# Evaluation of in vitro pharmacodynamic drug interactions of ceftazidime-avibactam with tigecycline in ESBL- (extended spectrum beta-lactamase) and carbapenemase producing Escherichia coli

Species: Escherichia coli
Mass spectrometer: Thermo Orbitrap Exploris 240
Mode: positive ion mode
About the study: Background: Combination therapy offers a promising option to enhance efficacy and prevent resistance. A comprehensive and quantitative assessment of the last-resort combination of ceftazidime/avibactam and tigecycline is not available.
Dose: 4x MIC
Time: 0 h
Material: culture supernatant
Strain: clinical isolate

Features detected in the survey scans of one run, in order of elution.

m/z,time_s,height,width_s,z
65.785,285,7.4e5,19,-
120.077,285,6.8e5,8,-
264.136,286,5.8e6,8,-
126.101,286,3.4e6,12,-
285.121,286,3.2e6,13,-
65.785,286,2.0e6,17,-
576.338,286,1.7e6,18,-
333.144,286,1.3e6,14,-
595.275,286,9.4e5,13,-
355.233,286,6.9e5,11,-
217.133,286,6.4e5,11,-
270.181,286,5.5e5,30,-
192.102,287,4.9e6,16,-
103.054,287,4.0e6,10,-
131.049,287,3.4e6,17,1
167.083,287,2.4e6,12,-
263.123,287,1.7e6,8,-
263.198,287,1.7e6,13,-
107.049,287,1.4e6,13,-
118.065,287,1.1e6,5,-
611.358,287,1.1e6,12,-
236.092,287,1.1e6,8,-
245.128,287,8.2e5,15,-
104.057,287,7.2e5,11,-
537.255,288,2.5e6,18,1
228.417,288,1.4e6,16,-
263.158,288,9.8e5,18,-
634.307,288,9.5e5,19,-
517.342,288,8.5e5,19,-
468.281,288,7.2e5,20,-
263.115,288,6.9e5,14,-
547.252,288,5.8e5,8,-
513.268,288,5.4e5,7,-
346.233,288,5.3e5,17,-
526.274,289,1.2e6,14,-
588.289,289,5.8e5,9,-
121.065,289,5.4e5,22,-
301.095,290,3.8e6,12,1
305.174,290,2.9e6,11,-
265.143,290,2.2e6,8,-
190.086,290,1.9e6,13,-
263.153,290,1.6e6,15,-
166.057,290,1.4e6,17,-
549.155,290,8.6e5,10,-
263.151,291,2.8e6,14,-
516.339,291,2.3e6,16,-
263.080,291,2.2e6,16,-
314.207,291,2.2e6,30,-
481.265,291,1.0e6,11,-
193.105,291,8.1e5,17,-
157.097,291,5.8e5,15,-
515.171,291,5.5e5,7,-
550.323,292,5.9e6,14,-
268.133,292,2.0e6,15,1
105.070,292,1.6e6,20,-
509.239,292,1.5e6,11,1
304.165,292,1.3e6,11,-
409.216,292,6.8e5,17,-
247.107,293,5.7e6,16,1
610.355,293,2.8e6,16,-
72.081,293,1.7e6,6,-
304.167,293,7.6e5,6,-
285.063,293,5.9e5,10,-
477.281,293,5.1e5,6,-
158.096,294,1.5e6,10,-
258.182,294,8.0e5,7,-
90.055,295,2.5e6,33,-
551.326,295,2.0e6,13,-
132.122,295,1.8e6,9,-
214.086,295,1.7e6,9,-
289.195,295,1.2e6,7,-
352.163,295,5.0e5,20,-
234.149,295,5.0e6,24,1
408.212,295,2.5e6,14,-
256.169,295,2.0e6,7,-
132.081,295,1.7e6,10,-
256.185,295,1.7e6,7,-
648.311,295,9.4e5,12,-
132.061,295,6.7e5,13,-
256.232,295,5.9e5,9,-
636.359,295,5.1e5,19,-
197.128,296,1.9e6,8,-
310.173,296,1.2e6,9,-
69.070,296,9.1e5,13,-
371.265,296,8.5e5,8,-
132.098,297,5.8e6,7,-
288.191,297,4.9e6,14,-
70.065,297,4.4e6,24,-
257.174,297,4.2e6,9,1
326.147,297,2.4e6,12,-
87.093,297,1.2e6,13,-
64.045,297,5.4e5,7,-
186.112,297,5.2e5,13,-
489.255,297,4.9e5,9,-
380.218,298,3.1e6,11,-
503.271,298,3.0e6,16,1
132.081,298,2.3e6,7,-
626.397,298,1.6e6,6,1
291.133,298,1.6e6,8,-
171.113,298,1.4e6,10,-
